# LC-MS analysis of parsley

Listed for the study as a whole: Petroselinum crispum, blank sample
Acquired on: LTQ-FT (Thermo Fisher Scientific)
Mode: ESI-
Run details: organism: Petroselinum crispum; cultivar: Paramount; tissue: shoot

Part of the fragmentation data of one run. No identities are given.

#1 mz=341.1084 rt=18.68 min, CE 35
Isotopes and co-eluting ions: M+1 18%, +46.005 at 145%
| m/z | rel. int. |
|---|---|
| 101.0440 | 7 |
| 113.0132 | 13 |
| 118.9276 | 16 |
| 130.8830 | 6 |
| 143.0533 | 27 |
| 149.0862 | 4 |
| 161.0194 | 19 |
| 179.0226 | 100 |
| 295.2243 | 22 |
| 297.1252 | 3 |
| 313.2333 | 2 |
| 322.9466 | 2 |

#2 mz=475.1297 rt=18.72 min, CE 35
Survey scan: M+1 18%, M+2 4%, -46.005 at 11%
| m/z | rel. int. |
|---|---|
| 193.1418 | 4 |
| 259.1177 | 5 |
| 294.8536 | 17 |
| 302.7377 | 16 |
| 313.1287 | 7 |
| 329.2900 | 7 |
| 341.2704 | 18 |
| 343.3067 | 5 |
| 346.1766 | 10 |
| 359.0543 | 7 |
| 371.2109 | 6 |
| 385.1676 | 70 |
| 394.0627 | 10 |
| 412.4055 | 9 |
| 415.2739 | 10 |
| 429.3467 | 12 |
| 456.8306 | 100 |
| 459.4558 | 13 |

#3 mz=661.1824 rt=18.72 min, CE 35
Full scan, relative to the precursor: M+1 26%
| m/z | rel. int. |
|---|---|
| 317.0984 | 5 |
| 381.2338 | 2 |
| 393.1456 | 2 |
| 411.1713 | 8 |
| 453.0919 | 6 |
| 471.2648 | 74 |
| 495.1738 | 3 |
| 497.2762 | 2 |
| 513.2399 | 20 |
| 535.0143 | 3 |
| 567.1922 | 9 |
| 568.7678 | 6 |
| 585.1518 | 27 |
| 601.1331 | 8 |
| 611.1580 | 3 |
| 619.1934 | 9 |
| 625.1487 | 3 |
| 629.1603 | 100 |
| 643.2495 | 36 |

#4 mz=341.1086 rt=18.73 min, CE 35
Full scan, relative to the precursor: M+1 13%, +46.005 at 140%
| m/z | rel. int. |
|---|---|
| 101.0334 | 8 |
| 112.8999 | 12 |
| 119.0094 | 12 |
| 125.0473 | 4 |
| 130.8848 | 5 |
| 142.9346 | 17 |
| 148.8577 | 4 |
| 160.9934 | 22 |
| 179.0331 | 100 |
| 220.9470 | 2 |
| 281.0028 | 3 |
| 295.1147 | 22 |
| 296.8823 | 2 |
| 323.2310 | 5 |
| 325.9654 | 2 |

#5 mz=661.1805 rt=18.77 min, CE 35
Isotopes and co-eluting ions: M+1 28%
| m/z | rel. int. |
|---|---|
| 411.1786 | 6 |
| 429.1278 | 2 |
| 435.1248 | 4 |
| 453.1852 | 9 |
| 463.2125 | 4 |
| 471.2473 | 71 |
| 495.1369 | 9 |
| 513.1525 | 24 |
| 535.0244 | 4 |
| 567.1653 | 18 |
| 585.1067 | 60 |
| 587.3117 | 3 |
| 601.3157 | 14 |
| 611.2391 | 4 |
| 617.2855 | 3 |
| 619.1702 | 13 |
| 629.2191 | 100 |
| 643.1924 | 26 |

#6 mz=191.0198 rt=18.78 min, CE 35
| m/z | rel. int. |
|---|---|
| 85.0040 | 10 |
| 86.9702 | 3 |
| 92.9529 | 5 |
| 109.0760 | 3 |
| 110.9388 | 100 |
| 126.9674 | 12 |
| 129.0435 | 3 |
| 171.0418 | 3 |
| 172.9729 | 30 |

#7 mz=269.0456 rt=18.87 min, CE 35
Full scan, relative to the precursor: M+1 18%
| m/z | rel. int. |
|---|---|
| 114.8937 | 2 |
| 133.0249 | 17 |
| 149.0702 | 28 |
| 150.9319 | 21 |
| 158.8768 | 3 |
| 167.1460 | 3 |
| 181.1796 | 7 |
| 183.1016 | 13 |
| 197.0470 | 6 |
| 201.0329 | 23 |
| 223.0691 | 88 |
| 223.9831 | 8 |
| 225.1066 | 100 |
| 226.1030 | 7 |
| 227.1854 | 11 |
| 235.1966 | 3 |
| 241.2810 | 5 |
| 251.1529 | 6 |

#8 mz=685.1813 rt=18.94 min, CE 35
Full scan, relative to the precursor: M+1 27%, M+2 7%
| m/z | rel. int. |
|---|---|
| 217.0455 | 2 |
| 303.0515 | 5 |
| 321.1022 | 5 |
| 345.0049 | 8 |
| 363.0535 | 3 |
| 521.1563 | 30 |
| 539.0704 | 10 |
| 581.2092 | 17 |
| 625.2610 | 15 |
| 667.0504 | 100 |

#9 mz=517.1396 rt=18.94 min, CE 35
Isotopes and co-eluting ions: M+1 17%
| m/z | rel. int. |
|---|---|
| 154.8866 | 5 |
| 175.1289 | 100 |
| 181.1030 | 4 |
| 235.1867 | 2 |
| 326.9468 | 8 |
| 337.2112 | 11 |
| 339.8191 | 3 |
| 353.6771 | 3 |
| 383.1534 | 8 |
| 431.2023 | 6 |
| 457.3216 | 6 |
| 481.2415 | 2 |
| 485.3174 | 4 |
| 486.9908 | 13 |
| 498.7983 | 4 |

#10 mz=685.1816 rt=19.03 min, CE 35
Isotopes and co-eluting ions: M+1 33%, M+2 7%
| m/z | rel. int. |
|---|---|
| 199.1859 | 2 |
| 216.9763 | 3 |
| 303.0648 | 6 |
| 321.0695 | 6 |
| 344.9118 | 5 |
| 362.9882 | 3 |
| 521.1413 | 22 |
| 539.1612 | 9 |
| 581.1360 | 16 |
| 625.1036 | 15 |
| 667.1348 | 100 |

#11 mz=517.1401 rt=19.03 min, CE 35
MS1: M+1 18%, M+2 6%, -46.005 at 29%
| m/z | rel. int. |
|---|---|
| 173.9960 | 7 |
| 175.0191 | 100 |
| 337.1239 | 5 |
| 340.9999 | 21 |
| 343.1833 | 18 |
| 345.1902 | 14 |
| 388.0426 | 13 |
| 427.0816 | 5 |
| 443.1941 | 3 |
| 445.0728 | 22 |
| 471.1639 | 5 |
| 487.2162 | 5 |
| 498.9963 | 16 |

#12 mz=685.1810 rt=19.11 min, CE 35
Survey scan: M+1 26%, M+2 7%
| m/z | rel. int. |
|---|---|
| 303.0568 | 5 |
| 321.0960 | 8 |
| 344.9189 | 5 |
| 362.9550 | 2 |
| 436.8569 | 3 |
| 521.1401 | 25 |
| 539.2260 | 8 |
| 581.1522 | 21 |
| 625.2151 | 11 |
| 667.0946 | 100 |

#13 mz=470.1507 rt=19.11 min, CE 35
| m/z | rel. int. |
|---|---|
| 341.2151 | 100 |

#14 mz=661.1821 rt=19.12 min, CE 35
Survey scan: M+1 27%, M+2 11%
| m/z | rel. int. |
|---|---|
| 411.2281 | 4 |
| 453.2045 | 9 |
| 471.2319 | 58 |
| 494.9052 | 3 |
| 513.2585 | 15 |
| 524.9857 | 2 |
| 567.2979 | 9 |
| 585.2675 | 47 |
| 601.2239 | 13 |
| 619.2659 | 10 |
| 629.2346 | 100 |
| 643.2930 | 23 |

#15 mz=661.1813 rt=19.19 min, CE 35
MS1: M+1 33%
| m/z | rel. int. |
|---|---|
| 201.0822 | 3 |
| 381.3417 | 2 |
| 411.0435 | 9 |
| 429.1168 | 4 |
| 435.1732 | 3 |
| 453.1830 | 6 |
| 471.2441 | 71 |
| 495.3535 | 4 |
| 513.2127 | 25 |
| 567.1852 | 10 |
| 585.2635 | 35 |
| 587.3294 | 2 |
| 601.2402 | 12 |
| 611.1834 | 6 |
| 617.4462 | 4 |
| 619.3112 | 11 |
| 629.2143 | 100 |
| 643.2958 | 31 |

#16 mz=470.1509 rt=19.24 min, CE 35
| m/z | rel. int. |
|---|---|
| 178.7988 | 5 |
| 341.1127 | 100 |
| 384.0321 | 2 |
| 451.9787 | 2 |

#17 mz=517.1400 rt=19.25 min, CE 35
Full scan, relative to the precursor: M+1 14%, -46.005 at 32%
| m/z | rel. int. |
|---|---|
| 175.0014 | 100 |
| 218.8624 | 7 |
| 275.1990 | 4 |
| 299.3580 | 6 |
| 341.1177 | 12 |
| 343.3007 | 7 |
| 359.2144 | 9 |
| 380.9022 | 9 |
| 411.3930 | 4 |
| 470.2939 | 7 |
| 470.9685 | 35 |
| 478.8574 | 3 |
| 497.1310 | 5 |
| 498.9154 | 3 |

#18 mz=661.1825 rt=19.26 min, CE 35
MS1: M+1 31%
| m/z | rel. int. |
|---|---|
| 411.1790 | 11 |
| 435.3400 | 3 |
| 453.2523 | 12 |
| 471.1414 | 67 |
| 495.1845 | 8 |
| 513.2349 | 14 |
| 567.2814 | 13 |
| 585.3156 | 38 |
| 601.3060 | 10 |
| 619.1917 | 13 |
| 629.1537 | 100 |
| 630.0621 | 2 |
| 643.0150 | 21 |

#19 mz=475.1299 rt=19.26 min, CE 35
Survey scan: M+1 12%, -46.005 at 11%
| m/z | rel. int. |
|---|---|
| 168.0565 | 17 |
| 177.1618 | 8 |
| 191.1278 | 14 |
| 253.2701 | 8 |
| 281.0445 | 8 |
| 312.8788 | 10 |
| 325.1542 | 19 |
| 345.2627 | 29 |
| 346.0922 | 15 |
| 371.2475 | 5 |
| 377.2437 | 14 |
| 385.2425 | 100 |
| 391.0559 | 8 |
| 411.8288 | 10 |
| 422.1967 | 8 |
| 430.9605 | 16 |
| 455.2319 | 8 |
| 456.3716 | 32 |
| 457.1143 | 20 |
| 457.8960 | 16 |

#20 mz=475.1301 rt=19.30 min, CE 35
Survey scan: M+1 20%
| m/z | rel. int. |
|---|---|
| 191.8434 | 5 |
| 241.0208 | 14 |
| 251.0842 | 7 |
| 254.8847 | 11 |
| 271.0846 | 9 |
| 295.0427 | 12 |
| 298.9593 | 22 |
| 303.0959 | 4 |
| 314.8435 | 8 |
| 327.8351 | 21 |
| 329.0900 | 16 |
| 341.1031 | 26 |
| 344.7823 | 30 |
| 347.0250 | 18 |
| 354.3115 | 9 |
| 371.2391 | 11 |
| 372.9469 | 4 |
| 376.9383 | 40 |
| 385.3160 | 61 |
| 413.1535 | 7 |
| 415.1214 | 8 |
| 428.7607 | 43 |
| 430.2500 | 6 |
| 431.3055 | 7 |
| 437.2054 | 7 |
| 445.2315 | 5 |
| 455.8120 | 8 |
| 457.1192 | 100 |

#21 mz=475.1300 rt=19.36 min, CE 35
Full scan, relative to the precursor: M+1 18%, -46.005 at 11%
| m/z | rel. int. |
|---|---|
| 176.0075 | 14 |
| 208.9210 | 11 |
| 295.2545 | 15 |
| 298.8814 | 33 |
| 300.9089 | 9 |
| 303.0952 | 43 |
| 313.9368 | 14 |
| 327.9109 | 12 |
| 328.8112 | 23 |
| 333.0874 | 14 |
| 345.1263 | 19 |
| 346.9641 | 36 |
| 359.4120 | 34 |
| 371.0704 | 16 |
| 384.8240 | 25 |
| 387.0251 | 15 |
| 403.1296 | 30 |
| 410.9823 | 10 |
| 412.7642 | 11 |
| 428.9522 | 8 |
| 430.7264 | 15 |
| 431.7811 | 12 |
| 438.8741 | 17 |
| 444.2610 | 10 |
| 445.0314 | 11 |
| 457.0772 | 100 |

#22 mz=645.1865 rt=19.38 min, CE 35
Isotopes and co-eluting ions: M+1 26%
| m/z | rel. int. |
|---|---|
| 305.0714 | 2 |
| 392.9111 | 6 |
| 435.3921 | 4 |
| 453.1505 | 15 |
| 468.9072 | 4 |
| 471.3782 | 2 |
| 481.3760 | 2 |
| 510.9125 | 2 |
| 513.1771 | 39 |
| 539.0936 | 5 |
| 567.1922 | 22 |
| 585.2630 | 100 |
| 603.3453 | 11 |
| 627.1572 | 5 |

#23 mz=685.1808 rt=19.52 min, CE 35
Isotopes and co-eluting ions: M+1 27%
| m/z | rel. int. |
|---|---|
| 302.6710 | 3 |
| 321.1511 | 5 |
| 343.0423 | 2 |
| 344.9599 | 7 |
| 363.1568 | 3 |
| 521.1697 | 28 |
| 539.1381 | 10 |
| 581.2325 | 19 |
| 625.1485 | 22 |
| 667.2410 | 100 |

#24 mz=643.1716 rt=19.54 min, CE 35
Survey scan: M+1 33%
| m/z | rel. int. |
|---|---|
| 303.0569 | 7 |
| 321.0261 | 7 |
| 479.2126 | 21 |
| 497.0580 | 16 |
| 509.0882 | 2 |
| 513.1874 | 2 |
| 539.1752 | 41 |
| 625.1235 | 100 |

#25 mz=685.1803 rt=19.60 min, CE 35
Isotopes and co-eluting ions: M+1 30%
| m/z | rel. int. |
|---|---|
| 303.1398 | 5 |
| 321.1461 | 3 |
| 345.0908 | 6 |
| 363.1487 | 10 |
| 521.2398 | 33 |
| 539.0786 | 10 |
| 581.1774 | 25 |
| 625.0997 | 21 |
| 667.1789 | 100 |

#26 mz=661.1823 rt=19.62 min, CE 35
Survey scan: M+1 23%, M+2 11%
| m/z | rel. int. |
|---|---|
| 394.9166 | 2 |
| 411.2175 | 3 |
| 435.1308 | 3 |
| 453.0776 | 4 |
| 471.2513 | 59 |
| 495.1642 | 3 |
| 513.2084 | 22 |
| 553.3972 | 2 |
| 567.1977 | 7 |
| 585.2742 | 33 |
| 601.2610 | 13 |
| 611.0268 | 4 |
| 619.2306 | 15 |
| 629.2443 | 100 |
| 643.2261 | 24 |

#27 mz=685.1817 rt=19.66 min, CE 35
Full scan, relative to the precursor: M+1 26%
| m/z | rel. int. |
|---|---|
| 303.1522 | 7 |
| 321.2596 | 5 |
| 345.1827 | 4 |
| 363.1138 | 5 |
| 521.2559 | 23 |
| 539.1125 | 13 |
| 581.2289 | 19 |
| 625.0865 | 13 |
| 667.1907 | 100 |

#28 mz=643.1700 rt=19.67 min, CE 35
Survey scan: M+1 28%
| m/z | rel. int. |
|---|---|
| 302.9803 | 7 |
| 321.1275 | 6 |
| 437.1662 | 2 |
| 479.0983 | 24 |
| 497.1635 | 11 |
| 539.1600 | 33 |
| 625.1844 | 100 |

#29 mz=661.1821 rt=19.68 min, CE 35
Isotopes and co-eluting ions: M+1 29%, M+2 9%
| m/z | rel. int. |
|---|---|
| 429.2643 | 3 |
| 435.1082 | 3 |
| 453.1357 | 4 |
| 471.2526 | 77 |
| 485.1652 | 3 |
| 495.3383 | 4 |
| 513.1771 | 13 |
| 567.3792 | 6 |
| 569.3979 | 4 |
| 585.2581 | 42 |
| 601.0871 | 11 |
| 611.1617 | 5 |
| 619.3289 | 23 |
| 629.2913 | 100 |
| 643.1707 | 37 |

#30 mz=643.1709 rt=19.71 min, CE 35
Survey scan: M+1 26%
| m/z | rel. int. |
|---|---|
| 303.0226 | 10 |
| 321.0461 | 10 |
| 479.1933 | 24 |
| 497.1723 | 20 |
| 539.2513 | 39 |
| 625.1306 | 100 |

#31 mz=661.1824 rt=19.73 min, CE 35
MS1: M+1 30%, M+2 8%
| m/z | rel. int. |
|---|---|
| 316.7348 | 3 |
| 363.1827 | 2 |
| 381.2257 | 3 |
| 393.1696 | 3 |
| 421.2142 | 3 |
| 429.0096 | 3 |
| 435.0494 | 4 |
| 453.1837 | 8 |
| 471.1725 | 73 |
| 495.1434 | 7 |
| 513.2917 | 18 |
| 567.3348 | 14 |
| 569.3839 | 6 |
| 585.2094 | 47 |
| 601.1248 | 10 |
| 619.1034 | 12 |
| 629.2697 | 100 |
| 643.2180 | 26 |

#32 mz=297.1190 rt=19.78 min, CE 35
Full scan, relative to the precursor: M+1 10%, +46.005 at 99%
| m/z | rel. int. |
|---|---|
| 88.9015 | 12 |
| 100.9807 | 36 |
| 113.0453 | 47 |
| 118.9748 | 38 |
| 125.0979 | 9 |
| 128.8401 | 3 |
| 131.0416 | 13 |
| 134.9742 | 100 |
| 142.9801 | 42 |
| 148.8829 | 12 |
| 161.0092 | 79 |
| 174.8977 | 2 |
| 178.9151 | 99 |
| 217.1669 | 3 |
| 225.0607 | 6 |
| 236.9817 | 9 |
| 251.0417 | 11 |
| 253.1183 | 6 |
| 255.0510 | 3 |
| 268.9553 | 7 |
| 282.2338 | 2 |

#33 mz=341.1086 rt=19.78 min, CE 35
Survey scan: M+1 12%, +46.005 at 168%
| m/z | rel. int. |
|---|---|
| 175.0474 | 8 |
| 178.9562 | 2 |
| 297.0872 | 100 |

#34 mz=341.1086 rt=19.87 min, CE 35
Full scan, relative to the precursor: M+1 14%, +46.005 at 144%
| m/z | rel. int. |
|---|---|
| 175.1125 | 2 |
| 297.1127 | 100 |

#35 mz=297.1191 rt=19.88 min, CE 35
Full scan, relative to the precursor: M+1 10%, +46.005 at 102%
| m/z | rel. int. |
|---|---|
| 86.9153 | 7 |
| 89.0017 | 27 |
| 100.9480 | 25 |
| 113.0115 | 32 |
| 116.9196 | 3 |
| 119.0031 | 25 |
| 125.0097 | 4 |
| 130.9488 | 13 |
| 133.0969 | 3 |
| 135.0586 | 92 |
| 142.9788 | 40 |
| 148.9801 | 10 |
| 158.9801 | 7 |
| 161.0699 | 81 |
| 179.0123 | 100 |
| 213.0365 | 5 |
| 217.2459 | 3 |
| 223.0419 | 4 |
| 225.0751 | 5 |
| 250.9621 | 4 |
| 253.0544 | 5 |
| 279.1240 | 11 |

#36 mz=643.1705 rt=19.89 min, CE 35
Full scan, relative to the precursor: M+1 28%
| m/z | rel. int. |
|---|---|
| 303.1240 | 6 |
| 304.2112 | 3 |
| 320.8859 | 6 |
| 322.0915 | 3 |
| 438.4061 | 3 |
| 468.0358 | 3 |
| 480.1283 | 23 |
| 497.4651 | 2 |
| 498.1344 | 9 |
| 540.1544 | 20 |
| 626.2270 | 100 |

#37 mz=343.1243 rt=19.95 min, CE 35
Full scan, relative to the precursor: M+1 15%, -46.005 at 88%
| m/z | rel. int. |
|---|---|
| 297.0875 | 100 |

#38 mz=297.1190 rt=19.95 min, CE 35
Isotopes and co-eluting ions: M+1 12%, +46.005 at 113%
| m/z | rel. int. |
|---|---|
| 85.0505 | 4 |
| 87.0067 | 3 |
| 89.0043 | 21 |
| 96.9630 | 3 |
| 98.9678 | 4 |
| 100.9577 | 31 |
| 103.1185 | 4 |
| 113.0186 | 38 |
| 118.9101 | 26 |
| 124.9532 | 4 |
| 131.0341 | 12 |
| 134.9582 | 100 |
| 143.0350 | 40 |
| 148.9789 | 7 |
| 158.9007 | 5 |
| 161.0129 | 80 |
| 179.0505 | 94 |
| 229.0854 | 2 |
| 236.8405 | 6 |
| 250.9512 | 10 |
| 252.9990 | 10 |
| 255.1031 | 3 |
| 267.1140 | 3 |
| 268.9886 | 5 |
| 279.2781 | 3 |
| 282.2727 | 4 |

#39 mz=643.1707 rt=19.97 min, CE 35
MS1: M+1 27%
| m/z | rel. int. |
|---|---|
| 302.9611 | 5 |
| 304.0106 | 7 |
| 321.1088 | 5 |
| 437.9389 | 3 |
| 479.2081 | 5 |
| 480.1238 | 24 |
| 497.2153 | 3 |
| 498.1954 | 6 |
| 539.2239 | 19 |
| 540.1701 | 36 |
| 624.7479 | 2 |
| 626.2159 | 100 |

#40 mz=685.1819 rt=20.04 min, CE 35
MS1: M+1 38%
| m/z | rel. int. |
|---|---|
| 216.9142 | 2 |
| 303.0545 | 5 |
| 321.0245 | 7 |
| 345.0433 | 9 |
| 363.0558 | 4 |
| 521.1206 | 24 |
| 538.9922 | 7 |
| 581.1446 | 26 |
| 612.7993 | 3 |
| 625.1646 | 18 |
| 667.1174 | 100 |

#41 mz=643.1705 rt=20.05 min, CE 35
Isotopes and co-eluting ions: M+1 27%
| m/z | rel. int. |
|---|---|
| 217.0375 | 3 |
| 303.1237 | 5 |
| 303.9394 | 3 |
| 320.9664 | 6 |
| 322.2212 | 4 |
| 438.2240 | 2 |
| 479.2928 | 7 |
| 480.1083 | 18 |
| 497.0942 | 4 |
| 498.2332 | 8 |
| 539.2028 | 6 |
| 540.2388 | 31 |
| 626.0579 | 100 |

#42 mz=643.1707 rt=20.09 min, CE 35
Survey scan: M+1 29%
| m/z | rel. int. |
|---|---|
| 302.9835 | 11 |
| 321.0640 | 10 |
| 437.2993 | 2 |
| 479.1959 | 22 |
| 497.1530 | 14 |
| 539.2009 | 46 |
| 625.1806 | 100 |

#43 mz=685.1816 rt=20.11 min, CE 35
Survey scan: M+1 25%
| m/z | rel. int. |
|---|---|
| 302.8666 | 4 |
| 320.9651 | 9 |
| 345.0015 | 5 |
| 363.1127 | 3 |
| 521.2720 | 22 |
| 539.0283 | 11 |
| 556.3269 | 4 |
| 581.2302 | 22 |
| 625.1138 | 27 |
| 667.0507 | 100 |

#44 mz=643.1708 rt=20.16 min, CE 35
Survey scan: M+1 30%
| m/z | rel. int. |
|---|---|
| 303.0978 | 10 |
| 321.0312 | 11 |
| 437.0389 | 3 |
| 479.1711 | 22 |
| 497.1809 | 10 |
| 539.0981 | 37 |
| 625.1228 | 100 |

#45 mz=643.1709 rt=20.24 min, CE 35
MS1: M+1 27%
| m/z | rel. int. |
|---|---|
| 303.0796 | 10 |
| 321.0707 | 7 |
| 437.1209 | 3 |
| 479.0781 | 25 |
| 497.1436 | 11 |
| 539.1783 | 41 |
| 625.2198 | 100 |

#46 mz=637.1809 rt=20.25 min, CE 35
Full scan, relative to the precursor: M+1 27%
| m/z | rel. int. |
|---|---|
| 210.8936 | 2 |
| 295.1000 | 13 |
| 399.1965 | 5 |
| 480.8400 | 4 |
| 503.1897 | 100 |
| 507.4485 | 4 |
| 594.2448 | 3 |

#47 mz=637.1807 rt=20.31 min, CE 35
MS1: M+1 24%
| m/z | rel. int. |
|---|---|
| 475.1539 | 4 |
| 503.2686 | 100 |
| 541.1746 | 2 |
| 545.4091 | 3 |
| 590.7021 | 12 |
| 592.6799 | 4 |
| 601.2431 | 3 |
| 618.4579 | 5 |

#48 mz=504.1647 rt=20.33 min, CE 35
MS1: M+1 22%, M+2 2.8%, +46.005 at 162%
| m/z | rel. int. |
|---|---|
| 148.9985 | 7 |
| 150.0615 | 3 |
| 160.8698 | 32 |
| 178.9406 | 59 |
| 180.0107 | 26 |
| 251.7617 | 2 |
| 274.9530 | 9 |
| 323.3360 | 7 |
| 324.0513 | 3 |
| 336.8571 | 5 |
| 341.2995 | 81 |
| 342.2619 | 100 |
| 368.1525 | 5 |
| 369.0205 | 7 |
| 405.7486 | 11 |
| 417.9688 | 5 |
| 440.9861 | 3 |
| 458.2120 | 6 |
| 462.0681 | 2 |
| 468.0830 | 3 |

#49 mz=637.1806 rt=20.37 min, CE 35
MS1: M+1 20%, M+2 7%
| m/z | rel. int. |
|---|---|
| 322.8337 | 3 |
| 490.3895 | 12 |
| 503.2288 | 100 |
| 504.2874 | 4 |
| 507.0883 | 8 |
| 533.0045 | 5 |
| 557.2873 | 4 |
| 566.0054 | 3 |
| 573.5629 | 3 |
| 590.6933 | 5 |
| 592.9876 | 8 |
| 601.0668 | 4 |
| 613.9133 | 8 |
| 619.1705 | 9 |

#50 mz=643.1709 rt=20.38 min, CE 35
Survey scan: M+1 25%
| m/z | rel. int. |
|---|---|
| 303.0810 | 6 |
| 304.1617 | 3 |
| 320.9662 | 4 |
| 339.1018 | 2 |
| 446.4558 | 3 |
| 467.8661 | 3 |
| 479.2161 | 10 |
| 480.1669 | 22 |
| 497.2203 | 5 |
| 498.3275 | 10 |
| 539.2665 | 9 |
| 540.1625 | 46 |
| 625.5734 | 4 |
| 626.2047 | 100 |

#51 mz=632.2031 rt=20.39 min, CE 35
| m/z | rel. int. |
|---|---|
| 503.2109 | 100 |
